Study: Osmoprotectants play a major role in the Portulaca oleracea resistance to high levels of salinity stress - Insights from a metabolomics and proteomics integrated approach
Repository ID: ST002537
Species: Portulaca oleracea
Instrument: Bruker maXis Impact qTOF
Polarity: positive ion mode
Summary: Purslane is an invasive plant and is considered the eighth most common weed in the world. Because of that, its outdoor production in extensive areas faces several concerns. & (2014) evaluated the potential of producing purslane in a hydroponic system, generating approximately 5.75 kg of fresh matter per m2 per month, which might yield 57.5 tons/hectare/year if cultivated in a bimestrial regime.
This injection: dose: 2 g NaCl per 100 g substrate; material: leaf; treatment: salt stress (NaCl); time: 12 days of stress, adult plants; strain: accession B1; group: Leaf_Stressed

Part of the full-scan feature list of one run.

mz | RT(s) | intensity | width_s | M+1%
1210.812 | 132 | 1.5e3 | 5 | 71
485.342 | 132 | 1.1e3 | 5 | -
789.463 | 132 | 1.1e3 | 5 | -
1231.739 | 132 | 8.8e2 | 2 | -
767.483 | 133 | 2.0e3 | 6 | 47
742.539 | 133 | 1.4e3 | 6 | -
304.897 | 133 | 1.2e3 | 5 | -
664.464 | 133 | 9.1e2 | 10 | -
341.306 | 133 | 8.5e2 | 3 | -
317.245 | 133 | 1.0e3 | 3 | -
312.326 | 134 | 1.5e3 | 7 | -
798.564 | 134 | 1.4e3 | 9 | -
315.157 | 134 | 1.1e3 | 5 | -
743.541 | 134 | 9.0e2 | 5 | -
303.304 | 135 | 1.8e3 | 6 | -
310.913 | 135 | 1.0e3 | 14 | -
809.577 | 135 | 1.2e3 | 21 | -
329.242 | 135 | 9.4e2 | 5 | -
297.878 | 135 | 8.8e2 | 10 | -
697.659 | 136 | 1.2e3 | 4 | -
836.555 | 136 | 2.1e3 | 6 | 50
304.895 | 136 | 1.5e3 | 13 | -
424.896 | 136 | 8.9e2 | 3 | -
533.414 | 138 | 1.8e3 | 7 | 55
333.258 | 138 | 1.5e3 | 7 | -
984.202 | 138 | 8.0e2 | 3 | -
460.365 | 139 | 1.7e3 | 8 | -
495.364 | 139 | 1.2e3 | 9 | -
356.909 | 139 | 1.1e3 | 18 | -
608.394 | 139 | 1.1e3 | 9 | -
783.501 | 139 | 1.1e3 | 4 | 76
567.420 | 139 | 2.2e3 | 8 | -
477.369 | 139 | 1.4e3 | 9 | -
549.408 | 139 | 1.3e3 | 39 | -
372.320 | 139 | 1.1e3 | 46 | -
430.319 | 139 | 9.4e2 | 8 | -
470.333 | 139 | 9.2e2 | 18 | -
346.261 | 139 | 8.8e2 | 8 | -
345.258 | 140 | 2.0e3 | 9 | -
429.315 | 140 | 1.7e3 | 5 | -
1175.824 | 140 | 9.5e2 | 4 | -
758.883 | 140 | 9.4e2 | 4 | -
1097.558 | 140 | 1.4e3 | 6 | -
1160.849 | 140 | 1.4e3 | 5 | -
442.301 | 140 | 1.0e3 | 12 | -
1159.846 | 140 | 9.5e2 | 6 | -
1029.572 | 141 | 1.5e3 | 7 | 78
285.221 | 141 | 1.5e3 | 8 | -
411.304 | 141 | 1.1e3 | 7 | -
307.242 | 141 | 1.1e3 | 4 | -
879.495 | 141 | 1.1e3 | 6 | -
389.134 | 141 | 1.1e3 | 6 | -
896.639 | 141 | 8.9e2 | 5 | -
607.392 | 141 | 2.0e3 | 9 | -
613.425 | 142 | 1.1e3 | 8 | -
857.513 | 143 | 2.2e3 | 6 | 55
331.260 | 143 | 1.6e3 | 5 | -
438.379 | 143 | 8.9e2 | 43 | -
720.190 | 143 | 8.7e2 | 27 | -
897.140 | 143 | 8.6e2 | 7 | -
284.957 | 143 | 1.2e3 | 18 | -
310.912 | 143 | 9.4e2 | 6 | -
312.327 | 143 | 8.7e2 | 5 | -
441.298 | 144 | 2.0e3 | 11 | -
502.337 | 144 | 1.2e3 | 5 | -
671.466 | 144 | 9.8e2 | 6 | -
486.305 | 144 | 8.0e2 | 2 | -
587.359 | 144 | 8.8e2 | 9 | -
771.499 | 145 | 1.2e3 | 2 | -
758.474 | 145 | 1.0e3 | 5 | -
781.058 | 145 | 9.6e2 | 2 | -
780.453 | 145 | 8.2e2 | 5 | -
393.297 | 145 | 8.8e2 | 9 | -
936.493 | 145 | 8.0e2 | 4 | -
741.442 | 146 | 8.2e2 | 2 | -
583.415 | 147 | 1.5e3 | 11 | -
599.502 | 147 | 9.7e2 | 8 | -
720.466 | 147 | 9.2e2 | 2 | -
821.599 | 147 | 9.0e2 | 7 | -
939.447 | 148 | 1.4e3 | 8 | -
573.488 | 148 | 9.4e2 | 7 | -
867.619 | 148 | 8.1e2 | 20 | -
925.530 | 148 | 2.0e3 | 6 | 75
576.506 | 148 | 1.4e3 | 15 | -
1344.913 | 148 | 8.5e2 | 8 | -
928.476 | 148 | 8.4e2 | 6 | -
867.514 | 149 | 1.5e3 | 12 | -
719.462 | 149 | 1.4e3 | 6 | -
881.474 | 149 | 1.4e3 | 8 | -
820.593 | 149 | 1.2e3 | 7 | -
839.493 | 149 | 1.1e3 | 6 | -
798.233 | 149 | 1.7e3 | 8 | 69
828.446 | 149 | 1.5e3 | 6 | -
697.480 | 149 | 1.5e3 | 8 | 63
793.117 | 149 | 1.4e3 | 4 | -
949.461 | 149 | 1.2e3 | 8 | -
429.373 | 149 | 1.1e3 | 12 | -
353.269 | 149 | 1.0e3 | 2 | -
934.493 | 150 | 1.8e3 | 8 | -
859.487 | 150 | 1.8e3 | 8 | 67
